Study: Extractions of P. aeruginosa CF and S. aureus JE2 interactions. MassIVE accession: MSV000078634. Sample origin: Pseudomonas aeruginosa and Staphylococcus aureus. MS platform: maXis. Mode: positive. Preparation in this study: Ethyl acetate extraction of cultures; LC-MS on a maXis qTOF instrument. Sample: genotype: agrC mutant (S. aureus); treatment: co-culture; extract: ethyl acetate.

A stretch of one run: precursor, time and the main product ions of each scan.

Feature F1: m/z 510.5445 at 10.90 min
56.9570 3
97.0943 3
236.1588 2
240.2650 3
254.2756 10
255.2837 6
255.3073 3
256.2477 2
256.2865 3
258.2746 4
268.2927 5
270.2982 2
282.3064 11
283.3109 3
284.3047 3
286.3056 7
297.3268 3
313.6892 2
347.1647 2
351.1927 3
380.4248 2
388.3772 2
394.4247 2
400.8185 2
438.0479 3
475.7750 2
484.1553 2
488.2585 2
492.2245 3
492.5386 9
493.5447 7
494.5569 3
505.3053 3
507.3312 2
508.5689 8
510.5464 100

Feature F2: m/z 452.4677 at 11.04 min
102.0892 4
116.0993 4
127.1076 5
151.0668 4
170.9319 4
184.8928 5
195.1694 5
213.1228 3
218.9027 4
228.2208 22
242.2875 4
256.2547 23
257.2601 8
258.0120 5
261.0226 5
270.3032 7
282.3216 4
306.3025 5
312.3335 5
313.3192 4
334.6565 4
343.9239 4
369.2583 5
369.9547 5
385.9727 4
396.3920 4
400.1971 4
405.3457 4
407.0224 4
423.0249 4
433.3784 4
449.3206 5
449.3518 4
450.3463 4
450.8744 4
452.4671 100

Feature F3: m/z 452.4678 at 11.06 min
79.0152 2
88.0713 3
102.0913 9
102.1133 3
111.1081 3
116.1036 2
200.1939 5
200.9419 3
214.2487 3
216.9167 3
224.0415 3
228.2277 13
229.2279 7
237.2642 3
240.2534 2
242.2225 2
250.1572 3
256.1739 3
256.2542 11
257.2600 2
258.2646 2
261.0033 3
313.3121 3
322.1097 2
323.9698 3
326.3276 2
332.9656 3
358.9931 3
391.3598 2
409.2740 2
427.6755 3
436.0591 3
437.2111 3
449.3585 2
450.3210 3
452.4680 100

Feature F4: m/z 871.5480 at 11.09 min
142.9356 10
187.0805 10
189.0374 10
205.1647 9
226.9364 14
235.0773 11
253.8633 10
258.2710 11
336.2531 11
365.0900 9
386.8412 10
398.8645 12
459.2125 14
527.2365 11
533.2399 32
534.2357 30
535.2504 16
537.1168 12
547.7082 9
561.1953 10
567.8060 10
582.7614 10
591.9234 10
592.2470 48
593.2513 100
594.2559 31
595.2687 22
680.1114 10
725.7006 9
737.6627 12
777.7781 9
793.1393 9
814.8258 9
868.1771 11
868.5792 22
871.5455 61

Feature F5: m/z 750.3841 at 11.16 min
94.0493 3
109.0991 4
137.1329 2
145.0875 3
150.0495 11
151.0497 2
158.9572 4
215.1673 3
217.1953 2
218.1143 2
226.9451 6
271.2365 3
274.9135 2
296.2458 7
321.2352 2
342.3149 2
384.7224 2
464.3447 3
481.5051 2
497.3377 3
578.3065 2
602.6606 2
621.7073 3
633.7545 2
639.8214 2
653.2952 4
688.2847 2
693.3253 5
694.3284 3
695.8083 3
702.2332 2
709.3566 100
710.3620 35
711.3575 33
712.3562 16
713.3771 3

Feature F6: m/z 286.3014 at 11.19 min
112.9958 4
128.0923 4
130.0640 6
152.0984 4
172.0918 4
183.9711 5
184.8576 3
186.0502 4
187.0805 3
188.0836 4
225.1182 3
242.8455 4
243.8669 3
244.2618 3
245.1398 4
265.1255 3
268.2865 3
270.0349 4
270.7975 4
282.2647 4
284.1867 3
284.2900 7
284.3268 4
286.3022 100

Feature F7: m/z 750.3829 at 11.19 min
122.0738 3
150.0542 6
151.0546 4
216.9152 5
287.2756 3
296.2584 3
298.0616 3
358.9969 3
369.8628 3
396.2969 3
409.3022 3
414.3296 3
465.2801 3
465.3916 3
502.8432 3
506.1826 4
516.9545 3
525.0042 3
532.4039 3
598.4564 3
600.3957 3
634.4310 3
645.1486 4
656.6800 3
693.3240 5
694.3314 3
695.3302 3
702.7476 3
709.3572 100
710.2319 4
710.3630 50
710.7554 3
711.3516 54
712.2684 3
712.3636 23
713.3705 7

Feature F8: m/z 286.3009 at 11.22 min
47.9819 10
81.0342 6
145.1522 7
164.9816 7
175.0652 8
176.0700 6
184.1169 8
200.1612 5
216.9196 6
245.1398 8
268.2521 5
268.2772 6
284.2894 5
284.3213 6
286.3013 100

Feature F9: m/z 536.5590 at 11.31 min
107.9629 8
129.9778 9
146.1105 8
146.9055 7
171.1010 9
219.0029 9
220.1560 9
237.1140 8
238.2585 7
254.0980 9
256.9421 8
272.1861 12
273.7893 8
276.1854 7
282.2680 14
282.3057 14
284.2891 21
285.2958 8
294.3076 7
298.3022 7
302.3168 8
328.9142 8
339.2340 7
341.8821 9
433.3370 8
453.7696 8
471.7895 7
510.0767 10
529.2996 7
533.5461 13
533.7457 8
533.8055 8
534.5365 16
534.8130 8
536.5618 100

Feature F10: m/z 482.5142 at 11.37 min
59.9900 5
96.8904 5
111.1123 6
119.9022 6
122.0540 5
156.1680 5
203.0578 5
212.2317 6
218.9145 5
226.2460 5
226.9494 5
228.1744 5
228.2676 5
230.2324 5
240.2523 6
242.2782 4
254.2059 5
254.2752 22
256.2505 7
256.2852 4
257.2804 4
258.2721 9
262.7683 5
282.3015 8
286.2961 5
314.0770 5
322.8531 5
344.8990 6
345.2576 5
361.9329 5
396.9866 5
453.6806 4
464.5007 17
480.0650 6
480.5346 48
482.5152 100

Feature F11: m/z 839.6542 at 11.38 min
112.0437 6
153.1533 8
158.9660 5
166.1878 6
194.0643 7
226.9455 12
233.1223 7
242.9199 5
251.0268 6
255.2700 7
259.1289 6
293.8571 5
308.3261 8
309.1083 7
309.3182 100
310.3180 35
311.3187 6
320.8607 5
400.9579 6
407.7856 6
430.9029 6
459.9037 6
466.9387 7
474.4688 8
534.8729 7
566.8837 9
567.8724 7
585.3828 6
631.2568 6
645.7351 6
673.4220 6
702.8489 6
720.6855 6
790.7197 6
837.5290 8
837.5554 8

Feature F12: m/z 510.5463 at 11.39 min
52.9764 2
111.1186 2
128.0923 1
144.0576 3
172.0630 2
240.2529 2
242.9106 1
254.2780 12
255.7217 2
256.2584 2
258.2747 2
268.2889 2
269.2924 2
282.3078 14
283.3102 5
284.2882 2
286.3032 5
287.3049 3
303.1375 2
310.3122 2
311.6796 1
353.4076 1
378.8775 1
387.8714 2
388.3543 2
395.2002 2
397.8634 2
473.8061 2
492.5332 3
493.5358 6
494.5100 2
507.3178 3
508.3060 2
508.5268 5
508.5551 6
510.5453 100

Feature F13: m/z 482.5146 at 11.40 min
130.1162 6
144.0633 7
155.1747 5
158.1515 6
158.9535 6
205.1248 6
218.9158 8
226.2447 9
241.2106 5
242.2851 6
243.2799 7
243.9415 5
244.2867 5
254.2824 8
255.1333 6
255.2775 10
256.2813 11
258.8791 5
263.1201 5
273.9211 5
282.3015 11
347.3094 5
429.0719 5
436.8491 5
464.4648 6
464.4978 6
465.5034 6
476.3177 5
479.2978 5
479.3588 5
479.4198 6
479.4677 5
480.3965 6
480.5386 71
482.5137 100

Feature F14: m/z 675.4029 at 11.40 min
115.0722 9
146.1096 10
147.1115 9
150.1216 9
184.8765 7
192.1946 11
248.1216 7
256.2121 8
265.3329 8
273.1048 8
309.2319 11
309.3175 35
310.3145 15
310.3459 7
316.0907 8
325.2140 11
335.3267 7
336.3187 7
338.3365 10
378.1960 7
383.2794 7
393.2560 8
404.8890 11
408.4008 7
423.8645 9
460.8688 8
472.9660 9
524.9859 7
542.3323 8
546.7723 9
549.9648 8
563.7584 9
589.4491 9
673.4464 8
673.7991 7
675.4068 100

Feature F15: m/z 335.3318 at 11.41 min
85.0769 7
97.0707 5
107.0775 6
132.9810 5
135.1356 6
139.1091 5
153.9301 6
176.0621 4
184.9659 5
233.1406 5
255.0538 4
269.2114 5
276.9467 5
277.1487 5
280.3041 6
281.0489 5
281.3025 5
303.3096 5
313.0937 4
314.2076 5
321.2887 4
332.9365 5
333.2095 6
335.3296 100

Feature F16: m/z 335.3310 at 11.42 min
82.0568 9
125.0939 7
126.0216 6
129.1283 9
165.1580 7
170.1469 8
185.1852 9
191.1090 9
200.9278 7
240.2318 10
243.2085 8
280.2925 18
281.2925 9
292.0449 7
303.2969 6
306.3106 10
307.2891 7
313.7843 8
321.2922 8
333.1992 14
333.3179 11
335.3316 100

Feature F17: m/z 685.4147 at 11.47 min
135.1171 8
158.9570 8
206.8158 10
215.0827 11
216.9264 14
226.9481 17
241.7797 9
253.8950 12
268.9665 10
270.0120 8
283.2520 9
284.8150 11
311.2125 11
318.2173 8
320.8500 12
327.0595 11
381.1277 8
464.9711 9
485.5489 8
493.2097 9
501.8931 8
508.7650 9
534.4402 9
546.7956 8
550.6325 8
560.7239 9
589.9373 10
615.4797 22
616.4906 10
645.9071 12
652.5655 9
666.2467 9
676.5710 8
681.3901 12
682.4023 17
685.4127 100

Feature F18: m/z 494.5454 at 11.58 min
117.0750 9
136.0859 8
146.1141 7
155.0582 7
158.9597 7
165.0455 8
181.0955 9
203.9010 7
204.1454 8
216.9154 7
226.2454 7
226.9415 15
240.2534 7
242.2475 7
243.2830 9
255.2859 7
256.2576 26
270.2699 13
271.2758 16
322.9997 10
323.3503 8
326.3348 9
327.8646 7
335.7970 7
343.1049 7
397.2285 7
437.4316 8
446.3723 7
464.5077 7
478.4833 7
490.7905 9
491.2473 16
492.4974 10
492.5261 12
494.5418 100

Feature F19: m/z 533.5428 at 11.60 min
125.0783 15
158.9615 17
163.9096 17
191.0567 15
200.9419 15
216.9020 17
225.0227 16
226.9448 25
254.2711 17
256.2578 18
268.2945 18
269.3028 16
270.3228 15
284.2837 100
285.2866 17
286.1029 16
296.2879 20
304.1571 23
315.8431 16
326.3348 17
331.2826 22
338.3585 17
343.9239 21
354.9696 15
398.3475 16
412.3963 15
463.3417 15
465.1985 15
465.7654 23
473.9404 15
489.5391 16
529.5651 15
530.4833 25
530.9675 16
531.3767 32
531.4560 28

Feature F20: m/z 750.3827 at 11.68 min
107.9608 5
135.0014 4
158.9558 5
167.1102 4
226.9465 9
236.0395 5
334.2561 5
359.2043 5
417.2159 5
429.7112 5
469.7814 5
473.8841 4
512.7186 4
523.3911 5
526.2772 5
548.6727 5
571.1924 4
571.7728 4
630.4919 5
640.5868 5
650.2441 4
656.2669 5
659.4062 4
674.7086 5
693.3182 6
694.3135 4
695.3191 6
703.7899 5
707.9778 4
709.3544 100
710.3650 57
711.3574 75
712.3649 22
713.8149 4
747.4191 7
748.6328 4

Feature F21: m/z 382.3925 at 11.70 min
122.8711 2
139.0411 3
140.1392 2
158.1476 10
203.0663 2
219.7988 2
226.9435 3
236.9516 2
237.1385 2
241.2786 2
244.7535 2
251.0331 2
265.8454 2
291.0831 2
292.7494 2
301.0827 2
307.9279 2
310.3066 1
328.3044 2
332.7368 2
344.2155 2
345.1725 2
349.8212 2
361.1420 2
363.3921 2
379.9242 2
380.2410 2
382.3932 100

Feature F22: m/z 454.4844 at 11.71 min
100.0722 5
165.2143 5
180.9868 6
212.2246 5
226.2431 12
252.0463 5
254.2790 7
255.2859 5
262.1782 4
289.8823 4
321.8490 4
324.3424 4
340.9885 5
369.7748 4
371.1538 6
380.4170 5
383.4002 4
402.1903 4
413.2577 4
421.7978 5
426.1129 4
436.4713 4
437.4688 3
452.2614 3
452.4055 4
452.4601 4
452.5066 25
454.4831 100

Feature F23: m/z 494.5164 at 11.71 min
112.0626 4
130.1140 3
161.0884 3
218.9145 3
226.9449 8
242.1977 3
242.2372 14
242.2782 3
244.2463 3
254.2788 3
256.2535 3
258.2646 3
264.1218 3
268.2847 3
270.2739 9
271.2739 4
281.3058 3
282.2981 4
284.2846 4
285.2957 3
286.2847 3
300.2855 3
301.0033 3
340.3647 3
340.8635 3
360.3104 3
378.4050 3
394.8086 4
401.1134 3
427.1036 4
435.1577 5
476.4307 3
492.3558 3
492.5375 4
492.7899 3
494.5159 100

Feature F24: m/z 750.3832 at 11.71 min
117.0857 8
140.9603 7
147.0696 7
158.9585 10
189.1222 7
207.1393 8
216.9127 12
240.9665 7
314.1723 7
315.2173 8
333.0745 8
349.1031 7
431.9750 7
438.7855 10
447.8789 7
461.1679 7
476.8782 7
480.9113 7
488.8627 7
494.5255 8
506.4916 7
510.5578 9
546.8002 8
547.2751 7
563.1348 7
615.4851 9
653.2946 8
660.8124 7
693.3217 9
694.7639 7
709.3596 100
710.3661 66
711.3569 41
711.5728 7
712.3555 12
747.9525 9

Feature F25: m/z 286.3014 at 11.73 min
90.9712 4
148.9291 4
156.8302 4
157.0896 4
160.0645 4
162.9352 5
170.9032 4
178.8751 4
181.1582 5
183.9036 4
186.0526 4
214.7763 5
215.1965 5
216.9225 6
225.0376 5
240.1269 5
245.8664 4
246.3066 4
268.2909 3
284.3212 11
286.3017 100

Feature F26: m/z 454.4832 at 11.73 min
100.0722 6
107.9587 4
148.0173 5
154.1475 6
184.1790 5
198.2146 8
212.2230 5
226.2361 10
227.2452 4
229.8007 6
230.2366 5
251.0583 4
254.2759 9
255.2732 5
258.2693 4
261.0869 5
263.0265 4
265.1838 5
277.2680 5
310.3353 4
311.2546 5
323.3360 5
329.2391 5
339.2413 5
353.8081 5
354.9171 4
387.2209 4
398.4313 6
413.2617 7
414.2536 4
436.4773 9
451.2463 5
451.4620 5
452.4935 9
452.5044 11
454.4836 100

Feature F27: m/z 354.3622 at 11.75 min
116.1027 4
156.1356 6
168.0893 7
200.2006 6
206.9589 5
216.9225 7
218.9204 5
222.8990 7
226.9554 7
267.1060 9
270.2508 5
322.1347 6
350.3761 6
352.0713 7
354.3621 100

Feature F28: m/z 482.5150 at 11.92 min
179.9922 10
207.8876 10
216.9167 11
219.0529 8
226.9375 10
241.2106 9
244.1561 9
254.2792 15
255.2799 9
258.2390 8
259.0840 7
263.1814 8
282.3115 7
284.2875 9
284.2978 8
296.3255 9
309.3194 8
324.3711 8
357.1440 7
366.3955 7
382.7029 9
441.0605 8
462.9433 9
464.4937 28
476.4568 11
479.2559 6
480.5337 86
480.9747 5
482.5124 100

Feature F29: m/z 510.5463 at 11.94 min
228.2255 1
240.2635 1
244.1716 1
254.2804 10
255.2789 6
256.2621 2
256.2900 1
258.2670 6
259.2653 2
264.1736 1
268.2849 2
277.6990 1
279.0904 1
282.3084 18
282.3516 1
283.3074 2
286.2967 3
287.3040 2
296.3427 1
330.8770 1
336.7897 1
352.3918 1
362.7436 1
369.7442 1
395.1883 1
466.5044 1
491.5272 2
492.5368 6
493.5414 4
494.5354 1
505.0503 1
506.5767 1
508.3566 3
508.4553 1
508.5313 4
510.5453 100

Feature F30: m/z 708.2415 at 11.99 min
216.9209 16
226.9476 10
252.9698 10
299.0195 13
301.0222 15
305.1333 10
315.0438 11
335.0168 17
337.1149 12
345.8347 11
352.7831 10
383.0695 10
399.0522 16
433.1073 20
435.1055 10
461.0624 11
478.1365 10
495.2538 14
501.2735 10
533.2151 11
557.0728 10
651.1851 26
652.1860 24
653.1799 21
653.1993 12
664.4345 13
667.2189 100
667.7579 11
668.2142 36
669.2148 48
670.2099 20
671.2194 17
678.2597 12
687.2321 11
706.4520 10
708.2465 72

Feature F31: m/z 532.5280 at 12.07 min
90.9712 20
116.1036 18
158.9585 22
165.1222 17
183.0221 18
184.9225 19
226.9443 44
242.0305 19
249.1384 19
263.0168 21
264.1703 23
264.7594 19
273.9507 19
283.8150 20
284.2849 88
298.1441 22
318.2848 22
325.2715 21
332.9510 20
339.0361 19
340.3640 24
354.8795 19
376.8773 23
377.1908 19
382.3721 17
398.9598 20
399.3734 21
402.1424 19
409.1693 19
410.4142 20
432.8027 17
440.2626 32
488.2937 22
529.2766 21
530.5549 23
532.5308 100

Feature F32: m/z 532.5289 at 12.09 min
116.1015 20
158.1565 20
158.9569 33
168.1641 21
191.0072 21
215.1381 28
219.0883 23
226.0868 26
226.9431 43
228.2225 27
240.2349 22
241.0499 21
242.9168 21
253.1819 28
266.2707 20
270.3032 26
270.9612 21
284.2878 100
327.1371 23
347.1350 22
368.3830 21
371.0848 29
385.6677 23
395.6830 22
406.1715 24
422.1902 21
459.8653 24
462.8577 21
474.2654 23
529.5300 32
529.8491 25
530.3624 41
530.4675 25
530.5503 27
530.8254 21
532.5316 90

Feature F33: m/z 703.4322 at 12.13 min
90.9693 4
117.0900 5
119.0798 4
152.0641 5
158.9564 10
191.1338 4
206.8845 4
216.9106 4
226.9461 15
228.9417 4
235.1444 6
267.0914 4
315.1996 4
360.8508 6
362.9169 10
380.8519 4
419.1714 4
420.1806 6
420.8786 4
422.8284 4
428.9235 5
429.1131 4
430.8984 19
433.4406 4
437.8188 4
437.8646 4
498.8827 6
569.7330 4
596.4277 5
679.0322 4
684.9209 4
690.4584 4
700.3041 6
700.3954 6
701.8693 6
703.4327 100

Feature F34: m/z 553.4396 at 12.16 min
148.9340 10
158.9592 14
181.0779 7
199.9895 7
226.2484 10
226.9477 21
255.2795 9
270.2737 7
284.2812 7
285.2821 7
294.3213 9
296.9528 7
298.3366 10
299.3344 8
311.2811 13
333.2271 8
349.1887 8
352.8896 13
362.9104 7
369.1436 7
454.4802 13
455.4670 6
464.5118 12
510.3239 9
532.8357 7
534.5238 11
550.4713 7
550.5341 8
550.6042 37
551.0015 8
551.3515 11
551.4220 8
551.5417 8
551.5721 8
551.6207 22
553.4436 100

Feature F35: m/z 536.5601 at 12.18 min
92.9120 2
102.0872 2
130.1140 2
142.1561 2
144.1349 2
156.9050 2
216.9043 2
233.0737 2
246.1192 2
263.1491 2
265.9557 2
268.1478 2
282.2621 2
282.3052 3
284.2854 10
285.2897 4
286.2969 2
302.9816 2
317.3197 2
326.3269 2
327.2559 2
340.3493 2
362.9977 2
365.2497 2
370.9047 2
382.9911 2
410.4102 1
432.4963 2
445.4813 2
467.2742 2
477.4738 1
493.5564 2
520.7717 2
533.5342 2
534.2332 2
536.5586 100

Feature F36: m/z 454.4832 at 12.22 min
97.0953 3
107.9711 3
108.0828 2
111.9573 3
129.0695 3
159.1015 3
164.1212 3
165.1196 3
185.8846 3
192.1008 3
198.2146 3
202.2038 2
212.2288 3
216.9124 2
225.9880 3
226.2449 15
227.2506 3
228.1954 3
228.2255 3
231.2421 3
240.2503 3
241.2601 3
254.2744 16
255.2763 6
258.2710 9
276.1788 2
283.3089 3
393.9469 3
394.4409 3
422.4520 3
436.4654 6
445.4308 3
448.8102 3
452.4996 13
452.7733 3
454.4859 100

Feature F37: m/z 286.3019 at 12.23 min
69.9616 3
104.1303 4
113.1397 5
148.9340 3
175.0520 3
188.0724 4
189.8126 4
197.1988 3
198.0353 3
216.9177 9
217.0222 3
217.0720 4
218.9115 3
228.1263 4
263.8760 3
267.1714 3
268.2980 3
284.2807 3
284.3260 3
286.3020 100

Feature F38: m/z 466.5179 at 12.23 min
205.9837 6
213.0763 5
224.9391 6
226.9225 5
226.9477 7
227.2644 5
228.8754 6
229.9516 4
240.2574 10
241.2632 5
242.2833 17
254.2788 4
258.0248 5
268.2880 5
309.0639 4
336.0487 6
338.1974 6
404.7248 7
413.6543 5
438.3187 5
450.4392 5
450.4862 5
458.2917 5
464.4691 5
464.5047 3
466.5204 100

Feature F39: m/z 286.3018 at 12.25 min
45.9388 3
63.9519 4
124.0498 4
143.1807 3
146.0504 3
158.0589 4
162.9885 4
175.0468 4
188.0754 4
204.1483 3
216.9375 3
235.9998 6
240.9135 3
246.1723 4
268.2798 4
284.3167 3
286.3005 100

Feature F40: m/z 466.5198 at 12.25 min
107.9649 6
158.9585 5
181.9413 5
193.0592 5
194.0754 4
198.9859 4
205.1191 4
214.2283 5
215.8715 5
227.9426 4
240.1516 4
242.2658 4
242.9156 3
254.2725 5
258.2696 5
266.9238 5
338.3621 4
422.9676 4
435.2656 5
450.4813 8
451.4324 5
466.5190 100
